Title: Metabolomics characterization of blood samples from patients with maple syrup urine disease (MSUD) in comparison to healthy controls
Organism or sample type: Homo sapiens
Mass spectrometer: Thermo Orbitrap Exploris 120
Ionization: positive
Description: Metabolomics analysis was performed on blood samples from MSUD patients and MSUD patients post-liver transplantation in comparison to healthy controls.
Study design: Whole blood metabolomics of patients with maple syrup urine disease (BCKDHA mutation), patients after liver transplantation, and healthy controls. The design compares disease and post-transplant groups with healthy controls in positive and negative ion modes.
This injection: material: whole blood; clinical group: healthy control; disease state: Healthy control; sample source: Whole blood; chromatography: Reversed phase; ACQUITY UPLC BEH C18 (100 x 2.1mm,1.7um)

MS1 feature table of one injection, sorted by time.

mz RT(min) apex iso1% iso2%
113.0348 1.00 3.6e5 - -
171.0764 1.00 3.0e5 - -
98.5122 1.01 1.1e6 - -
100.5102 1.01 6.4e5 - -
141.9586 1.01 4.8e5 - -
102.0341 1.01 1.7e5 - -
315.0679 1.01 1.5e5 - -
136.0757 1.02 9.0e5 - -
82.5371 1.02 8.6e5 - -
175.0313 1.02 4.0e5 - -
118.1228 1.02 2.1e5 - -
288.9486 1.02 2.0e5 - -
213.1233 1.02 6.0e5 11 -
448.0405 1.02 3.3e5 - -
527.0835 1.02 3.1e5 30 -
530.1286 1.02 2.5e5 24 -
522.0775 1.02 2.0e5 - -
204.0631 1.03 2.1e5 - -
363.1551 1.03 2.0e5 - -
71.0290 1.03 1.6e5 - -
123.0442 1.04 9.1e5 7 -
119.0493 1.04 5.9e5 - -
108.5177 1.04 2.1e5 - -
200.1281 1.04 8.5e5 13 -
309.5798 1.04 2.2e5 - -
473.1769 1.04 2.0e5 - -
111.0204 1.05 3.8e5 - -
177.0870 1.05 2.3e5 - -
275.5674 1.05 9.0e5 30 -
335.0431 1.05 7.0e5 - -
318.0675 1.05 5.4e5 38 -
319.0623 1.05 4.3e5 36 -
327.0544 1.05 3.8e5 - -
187.6235 1.05 3.6e5 - -
242.5619 1.05 3.2e5 - -
264.1448 1.05 2.6e5 - -
666.0714 1.05 2.3e5 - -
584.3069 1.05 2.2e5 - -
905.2508 1.05 1.4e5 - -
110.0089 1.05 1.3e5 - -
298.5699 1.06 9.1e5 34 -
374.2397 1.06 4.7e5 - -
311.5436 1.06 4.7e5 - -
125.9864 1.06 4.5e5 - -
639.6152 1.06 4.1e5 67 -
336.0404 1.06 3.3e5 - -
298.0780 1.06 2.6e5 - -
337.0405 1.06 1.6e5 - -
331.0538 1.06 1.5e6 - -
307.5950 1.06 8.1e5 - -
334.0430 1.06 7.4e5 32 -
68.2407 1.06 6.6e5 - -
587.0370 1.06 6.2e5 45 -
632.1327 1.06 4.3e5 - -
352.0807 1.06 4.1e5 - -
440.0630 1.06 2.9e5 52 -
114.0735 1.06 2.9e5 - -
501.9800 1.06 2.8e5 - -
667.0782 1.06 2.4e5 - -
669.0794 1.06 2.3e5 66 -
503.1511 1.06 2.2e5 - -
84.9598 1.06 1.5e5 - -
338.0403 1.06 1.5e5 - -
333.0523 1.06 1.5e5 - -
231.0435 1.06 1.4e5 - -
309.0937 1.06 1.4e5 - -
199.9881 1.06 1.3e5 - -
205.1183 1.07 1.1e6 18 -
919.2357 1.07 9.0e5 81 -
635.1421 1.07 4.0e5 - -
333.5389 1.07 3.6e5 - -
958.1620 1.07 2.8e5 58 -
171.1492 1.07 2.4e5 - -
306.0762 1.07 2.0e5 - -
381.0896 1.07 1.8e5 - -
304.0665 1.07 1.7e5 - -
73.2748 1.07 1.7e5 - -
467.0207 1.07 1.5e5 - -
508.1960 1.07 1.5e5 - -
309.0885 1.07 1.3e5 - -
153.2890 1.07 1.3e5 - -
76.7712 1.07 1.5e6 - -
130.0499 1.07 1.5e6 - -
479.5844 1.07 1.2e6 17 -
307.5720 1.07 1.2e6 - -
339.0560 1.07 5.9e5 - -
308.0700 1.07 4.3e5 - -
249.0539 1.07 4.3e5 - -
76.8963 1.07 3.9e5 - -
100.0114 1.07 3.7e5 - -
76.7704 1.07 3.2e5 - -
307.5653 1.07 2.6e5 - -
68.3510 1.07 2.3e5 - -
459.0361 1.07 2.1e5 - -
77.0208 1.07 2.1e5 - -
625.1393 1.07 1.9e5 50 -
167.0128 1.07 1.8e5 - -
201.0329 1.07 1.4e5 - -
83.0376 1.07 1.4e5 - -
191.0485 1.07 1.3e5 - -
84.0439 1.07 3.9e5 - -
355.0739 1.07 3.5e5 - -
538.1276 1.07 3.4e5 - -
364.1172 1.07 3.2e5 - -
879.1191 1.07 3.1e5 - -
632.6343 1.07 2.5e5 71 -
711.1272 1.07 2.4e5 - -
153.2909 1.07 2.0e5 - -
303.0313 1.07 1.9e5 - -
112.0181 1.07 1.9e5 - -
177.0332 1.07 1.8e5 - -
179.0487 1.07 1.8e5 - -
245.0590 1.07 1.5e5 - -
235.0208 1.07 1.3e5 - -
299.5681 1.07 1.3e5 - -
269.5672 1.08 3.4e5 - -
160.0968 1.08 1.7e5 - -
271.1525 1.08 1.6e5 - -
170.0811 1.08 1.3e5 - -
309.0785 1.08 6.7e5 - -
651.1060 1.08 3.6e5 - -
89.5068 1.08 2.7e5 - -
335.5427 1.08 2.6e5 - -
316.0774 1.08 2.4e5 - -
486.1125 1.08 2.2e5 - -
498.5578 1.08 1.5e5 - -
143.9969 1.09 3.7e5 - -
113.9639 1.09 2.1e5 - -
362.0998 1.09 4.2e5 - -
492.9745 1.09 2.0e5 - -
360.9047 1.09 1.4e5 - -
243.0434 1.09 1.4e5 - -
344.0587 1.09 1.3e5 - -
331.5414 1.10 3.0e5 - -
226.0839 1.10 2.7e5 - -
151.0353 1.10 2.5e5 - -
226.1285 1.10 1.9e5 - -
91.0276 1.10 1.7e5 - -
480.0858 1.11 5.5e5 - -
248.1493 1.11 5.2e5 - -
466.5186 1.11 4.5e5 - -
231.0839 1.11 3.7e5 - -
307.1084 1.11 3.4e5 - -
182.0864 1.11 2.0e5 - -
81.5206 1.11 5.7e5 - -
293.0888 1.11 3.3e5 - -
101.5089 1.11 1.5e5 - -
170.0964 1.11 1.9e5 - -
182.9618 1.11 1.3e5 - -
181.0260 1.12 5.6e5 - -
100.0141 1.12 1.5e5 - -
359.0073 1.12 1.3e5 - -
307.0740 1.12 1.6e6 - -
70.0125 1.12 5.2e5 - -
343.2114 1.12 3.9e5 - -
221.0921 1.12 2.7e5 - -
169.0972 1.12 1.8e5 - -
73.2748 1.12 1.4e5 - -
459.0364 1.12 1.4e5 - -
361.2223 1.12 1.4e5 - -
269.1609 1.13 4.8e5 - -
247.1288 1.13 3.4e5 - -
172.9773 1.13 2.1e5 - -
260.1605 1.13 3.9e5 - -
315.0918 1.13 1.4e5 - -
232.1292 1.14 5.1e5 - -
307.5959 1.14 3.9e5 - -
121.0650 1.14 2.4e5 - -
166.0260 1.15 2.3e5 - -
184.9855 1.16 9.7e5 - -
293.0881 1.16 3.4e5 - -
338.0654 1.16 1.3e5 - -
141.9586 1.16 7.1e5 - -
289.9662 1.16 1.6e5 - -
73.2748 1.16 1.4e5 - -
359.1068 1.16 7.0e5 30 -
84.0809 1.17 1.0e6 6 -
83.5359 1.17 1.5e5 - -
81.5206 1.18 4.3e5 - -
88.0232 1.18 6.7e5 - -
233.1496 1.18 1.8e5 - -
70.0125 1.19 6.4e5 - -
130.0499 1.19 2.8e5 - -
246.1448 1.19 2.3e5 - -
380.1123 1.19 1.3e5 - -
90.0551 1.20 2.2e5 - -
158.0029 1.20 2.1e5 - -
314.1000 1.20 1.7e5 - -
114.0551 1.20 1.4e5 - -
307.5956 1.20 2.0e5 - -
71.0290 1.20 1.7e5 - -
307.0573 1.20 1.5e5 - -
150.0142 1.20 1.5e5 - -
221.0591 1.20 1.5e5 - -
118.0864 1.21 7.7e5 - -
141.9586 1.21 7.6e5 - -
205.0642 1.21 1.6e6 10 6
155.0815 1.21 2.1e5 - -
307.5749 1.22 2.2e5 - -
171.1128 1.23 5.0e5 9 -
249.6315 1.23 1.4e5 - -
477.1041 1.23 1.5e5 - -
308.0857 1.24 1.4e6 - -
186.9562 1.24 6.9e5 - -
534.3276 1.24 2.1e5 31 -
69.0698 1.24 2.1e5 - -
235.9325 1.24 1.7e5 - -
123.0555 1.26 6.9e5 - -
81.5206 1.26 4.8e5 - -
141.9586 1.27 8.2e5 - -
236.9302 1.27 9.8e5 - -
175.1077 1.28 2.4e5 - -
114.9717 1.28 2.2e5 - -
367.9914 1.28 1.4e5 - -
219.1339 1.29 4.8e5 11 -
161.9696 1.29 4.5e5 - -
322.1067 1.29 3.6e5 - -
223.9884 1.30 3.8e5 - -
307.0739 1.30 2.6e5 - -
293.0892 1.30 2.4e5 - -
162.9674 1.30 3.0e5 - -
344.1015 1.31 1.5e5 - -
314.0909 1.31 1.5e5 31 -
247.1289 1.31 4.0e5 12 -
202.1073 1.31 1.4e5 - -
128.0194 1.32 2.7e5 - -
141.9586 1.33 8.4e5 - -
70.0125 1.33 6.9e5 - -
184.9855 1.34 1.2e6 - -
148.9771 1.34 2.6e5 - -
140.9958 1.34 2.3e5 - -
130.9666 1.34 1.7e5 - -
176.0376 1.35 1.3e6 6 -
288.9486 1.35 1.8e5 - -
88.0233 1.37 5.9e5 - -
534.3275 1.37 2.8e5 - -
472.0980 1.37 1.5e5 - -
477.1041 1.38 2.8e5 - -
398.0612 1.39 3.2e5 10 -
311.1237 1.39 2.5e5 - -
480.1491 1.39 1.5e5 - -
81.5206 1.40 3.0e5 - -
202.0714 1.40 1.3e5 - -
186.9562 1.41 8.6e5 - -
130.9666 1.41 1.8e5 - -
153.9559 1.41 1.7e5 - -
477.8322 1.41 1.4e5 - -
389.1072 1.41 1.4e5 - -
293.0873 1.42 2.0e5 - -
379.1044 1.42 1.5e5 - -
84.0809 1.43 8.0e5 - -
132.1052 1.44 3.9e5 - -
132.0993 1.44 3.4e5 - -
184.9855 1.45 1.1e6 - -
70.0125 1.45 5.7e5 - -
133.0991 1.45 1.5e5 - -
144.9569 1.45 2.9e5 - -
185.9833 1.46 3.1e5 - -
149.9528 1.46 1.4e5 - -
84.0809 1.46 7.9e5 - -
143.9590 1.46 2.9e5 - -
216.1342 1.47 3.7e5 - -
329.1594 1.47 2.6e5 - -
200.9723 1.47 4.3e5 - -
365.8834 1.48 5.2e5 - -
129.0660 1.48 1.3e5 - -
159.9692 1.48 5.0e5 - -
135.9454 1.48 3.6e5 - -
163.9650 1.48 1.8e5 - -
233.1496 1.48 1.5e5 - -
141.9586 1.48 8.3e5 - -
186.9810 1.48 4.6e5 - -
454.8161 1.48 2.4e5 - -
148.9771 1.48 2.2e5 - -
119.0857 1.49 4.2e5 - -
337.8886 1.49 1.5e5 - -
118.9428 1.49 1.3e5 - -
84.0809 1.50 7.6e5 7 -
293.1064 1.50 2.8e5 - -
293.0893 1.51 3.6e5 - -
283.2631 1.51 1.4e5 - -
293.0869 1.51 3.8e5 - -
232.9802 1.52 2.8e5 - -
638.1004 1.52 1.4e5 32 -
130.9666 1.52 1.3e5 - -
118.0864 1.52 8.5e5 - -
130.1592 1.52 3.1e5 - -
349.0177 1.52 2.4e5 - -
73.2748 1.52 1.5e5 - -
74.0964 1.53 9.2e5 - -
161.9696 1.53 4.6e5 - -
247.0925 1.53 1.5e5 - -
428.0367 1.53 1.6e6 12 3
482.8111 1.53 4.3e5 10 -
560.0792 1.53 4.1e5 16 -
294.0958 1.53 3.8e5 - -
268.1041 1.53 1.7e5 - -
156.9660 1.53 1.3e5 - -
448.2906 1.54 2.8e5 - -
344.0140 1.54 1.5e5 - -
145.9544 1.54 1.4e5 - -
176.9719 1.54 6.2e5 - -
153.0659 1.54 4.3e5 - -
526.9538 1.54 2.2e5 13 -
578.9253 1.54 1.7e5 - -
84.0445 1.55 1.5e5 - -
186.9562 1.55 1.3e6 - -
606.9204 1.55 8.0e5 17 6
136.0618 1.55 1.3e5 - -
372.5449 1.56 1.2e6 - -
328.5947 1.57 1.5e6 34 -
216.6264 1.57 1.4e6 - -
227.4905 1.57 1.4e6 - -
334.0887 1.57 1.3e6 - -
371.6432 1.57 1.3e6 31 -
336.1044 1.57 1.2e6 32 -
376.6151 1.57 1.2e6 - -
233.0757 1.57 1.1e6 - -
411.6178 1.57 1.1e6 - -
318.1749 1.57 1.1e6 58 -
323.6797 1.57 1.0e6 - -
472.7561 1.57 9.2e5 60 -
363.1769 1.57 8.6e5 - -
244.0784 1.57 8.6e5 - -
207.6393 1.57 8.1e5 - -
276.8445 1.57 7.9e5 - -
244.6451 1.57 7.2e5 - -
323.0695 1.57 7.2e5 - -
314.0912 1.57 7.0e5 - -
267.1684 1.57 6.8e5 - -
229.6399 1.57 6.7e5 - -
245.1371 1.57 6.6e5 - -
358.6949 1.57 6.6e5 - -
345.1268 1.57 6.5e5 - -
233.8304 1.57 5.8e5 - -
315.6766 1.57 5.2e5 - -
223.6523 1.57 5.1e5 - -
370.2090 1.57 4.6e5 - -
375.6070 1.57 4.4e5 - -
360.5357 1.57 4.3e5 - -
359.1243 1.57 3.8e5 - -
371.1063 1.57 3.3e5 - -
238.6396 1.57 3.2e5 - -
424.4226 1.57 2.9e5 - -
248.6477 1.57 2.5e5 - -
438.5854 1.57 1.3e6 64 -
260.1969 1.57 1.3e6 - -
301.6791 1.57 1.3e6 - -
99.5125 1.57 1.3e6 - -
697.1022 1.57 1.1e6 - -
378.1328 1.57 1.0e6 - -
654.1868 1.57 9.0e5 - -
886.0971 1.57 7.6e5 - -
676.0853 1.57 6.8e5 75 -
385.1964 1.57 6.5e5 - -
380.1123 1.57 6.2e5 - -
258.6607 1.57 6.1e5 - -
676.3360 1.57 6.1e5 - -
245.6549 1.57 5.8e5 - -
350.1197 1.57 5.5e5 - -
586.3386 1.57 5.2e5 - -
414.9064 1.57 4.9e5 87 -
612.1283 1.57 4.6e5 - -
338.1188 1.57 4.5e5 - -
235.1421 1.57 4.3e5 - -
392.1306 1.57 4.0e5 - -
425.1160 1.57 3.9e5 - -
237.6498 1.57 3.6e5 - -
364.1175 1.57 3.6e5 - -
361.5174 1.57 3.2e5 - -
390.6123 1.57 3.1e5 - -
287.6631 1.57 2.7e5 - -
403.8870 1.57 1.5e6 54 -
334.1066 1.57 1.2e6 - -
404.1486 1.57 1.1e6 - -
273.6553 1.57 1.1e6 32 -
472.2403 1.57 9.3e5 - -
203.1390 1.57 8.4e5 - -
217.1546 1.57 7.8e5 - -
480.1649 1.57 7.5e5 - -
276.1629 1.57 6.9e5 - -
122.0967 1.57 6.8e5 - -
151.0966 1.57 6.8e5 - -
281.1132 1.57 6.4e5 - -
310.1761 1.57 6.4e5 - -
367.1498 1.57 6.3e5 - -
467.2614 1.57 5.7e5 - -
215.6548 1.57 5.5e5 - -
244.6576 1.57 5.5e5 - -
173.0785 1.57 5.3e5 - -
244.1656 1.57 5.2e5 - -
475.1495 1.57 4.9e5 - -
316.1748 1.57 4.8e5 - -
398.6827 1.57 4.8e5 - -
364.1352 1.57 4.7e5 - -
215.1390 1.57 4.6e5 - -
436.1384 1.57 4.5e5 - -
691.3703 1.57 4.1e5 - -
452.1692 1.57 3.8e5 - -
352.1164 1.57 3.7e5 - -
